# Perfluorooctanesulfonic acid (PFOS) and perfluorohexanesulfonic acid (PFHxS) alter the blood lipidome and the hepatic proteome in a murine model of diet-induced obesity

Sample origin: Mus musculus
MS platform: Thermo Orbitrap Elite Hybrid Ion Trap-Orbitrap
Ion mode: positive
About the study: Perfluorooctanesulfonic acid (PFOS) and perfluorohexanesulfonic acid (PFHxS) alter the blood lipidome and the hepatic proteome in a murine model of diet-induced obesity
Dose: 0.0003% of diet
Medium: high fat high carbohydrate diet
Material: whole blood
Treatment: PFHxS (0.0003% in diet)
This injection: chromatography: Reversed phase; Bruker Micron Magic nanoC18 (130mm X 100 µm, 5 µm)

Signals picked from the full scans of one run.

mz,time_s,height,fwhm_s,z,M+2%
471.909,1566,1.8e3,26,-,-
699.794,1566,1.6e3,14,-,-
507.894,1566,1.3e3,29,-,-
747.869,1566,1.1e3,20,-,-
734.902,1569,3.3e3,42,2,-
686.326,1569,3.0e3,32,2,-
470.611,1569,2.8e3,46,3,-
705.830,1569,1.7e3,25,-,-
499.271,1569,1.2e3,40,-,-
503.306,1569,1.1e3,107,-,-
725.887,1572,7.5e3,42,2,-
736.878,1572,4.2e3,30,2,-
558.325,1572,2.9e3,11,2,-
566.838,1572,2.6e3,20,-,-
694.840,1572,2.0e3,29,-,-
484.260,1572,1.3e3,30,-,-
466.608,1575,2.3e4,22,3,-
710.399,1575,1.3e4,19,2,-
717.374,1575,9.7e3,42,2,-
473.935,1575,8.7e3,29,3,-
721.390,1575,4.5e3,22,2,-
488.590,1575,3.4e3,27,3,-
728.365,1575,3.4e3,42,2,-
486.585,1575,1.9e3,24,-,-
479.257,1575,1.6e3,18,-,-
449.121,1575,1.3e3,34,-,-
716.435,1578,1.5e4,22,2,-
472.284,1578,1.3e4,27,3,-
718.913,1578,1.2e4,19,2,-
479.611,1578,6.4e3,28,3,-
734.400,1578,5.8e3,43,1,-
477.959,1578,5.3e3,27,3,-
481.263,1578,4.7e3,66,3,-
485.287,1578,3.8e3,28,3,-
546.840,1578,3.2e3,13,-,-
538.327,1578,3.1e3,13,-,-
745.391,1578,2.4e3,48,2,-
486.939,1578,2.2e3,43,3,-
742.913,1578,1.7e3,43,-,-
483.635,1578,1.6e3,24,3,-
588.671,1578,1.3e3,24,3,-
413.077,1582,2.3e3,30,-,-
719.330,1582,2.2e3,28,2,-
710.817,1582,2.1e3,26,2,-
603.347,1582,1.4e3,34,-,-
432.090,1582,1.4e3,49,-,-
747.900,1584,4.0e3,50,2,-
498.936,1584,1.8e3,38,-,-
409.220,1584,1.7e3,86,-,-
716.853,1584,1.7e3,43,-,-
691.313,1587,3.2e3,32,2,-
756.413,1587,3.0e3,47,2,-
699.826,1587,2.6e3,31,2,-
708.339,1587,2.3e3,31,2,-
500.297,1587,2.1e3,32,3,-
750.377,1587,1.7e3,38,-,-
501.259,1587,1.7e3,14,3,-
588.851,1587,1.5e3,10,-,-
767.404,1587,1.3e3,36,-,-
498.645,1587,1.3e3,39,-,-
684.308,1587,1.1e3,17,-,-
504.612,1587,1.1e3,24,-,-
721.422,1590,2.9e4,16,2,-
481.284,1590,1.7e4,22,3,-
729.935,1590,1.7e4,20,2,-
486.959,1590,1.2e4,22,3,-
488.611,1590,7.6e3,18,3,-
738.448,1590,6.1e3,22,2,-
739.387,1590,5.7e3,43,2,-
494.287,1590,5.3e3,33,3,-
740.926,1590,5.1e3,22,2,-
495.939,1590,2.5e3,29,3,-
758.891,1590,2.5e3,39,2,-
501.614,1590,2.4e3,32,-,-
743.403,1590,2.3e3,28,2,-
730.321,1590,1.7e3,22,2,-
493.595,1590,1.2e3,18,3,-
702.304,1590,1.2e3,17,2,-
732.412,1592,6.5e3,20,2,-
492.635,1592,5.8e3,33,3,-
503.266,1592,2.3e3,44,-,-
727.844,1592,1.6e3,20,-,-
761.902,1593,2.2e3,39,2,-
501.948,1595,1.4e3,53,-,-
750.880,1595,1.3e3,38,-,-
469.082,1595,1.1e3,22,-,-
560.341,1596,2.5e3,10,2,-
568.853,1596,2.3e3,10,2,-
618.022,1596,1.8e3,38,3,-
493.261,1596,1.6e3,54,-,-
603.681,1596,1.4e3,38,-,-
522.570,1596,1.4e3,22,-,-
499.962,1600,2.6e3,47,-,-
516.290,1600,1.9e3,34,-,-
498.310,1600,1.8e3,45,-,-
507.979,1600,1.6e3,41,-,-
521.273,1600,1.6e3,34,-,-
513.320,1600,1.6e3,33,-,-
495.959,1604,1.4e4,25,3,-
743.435,1604,1.1e4,17,2,-
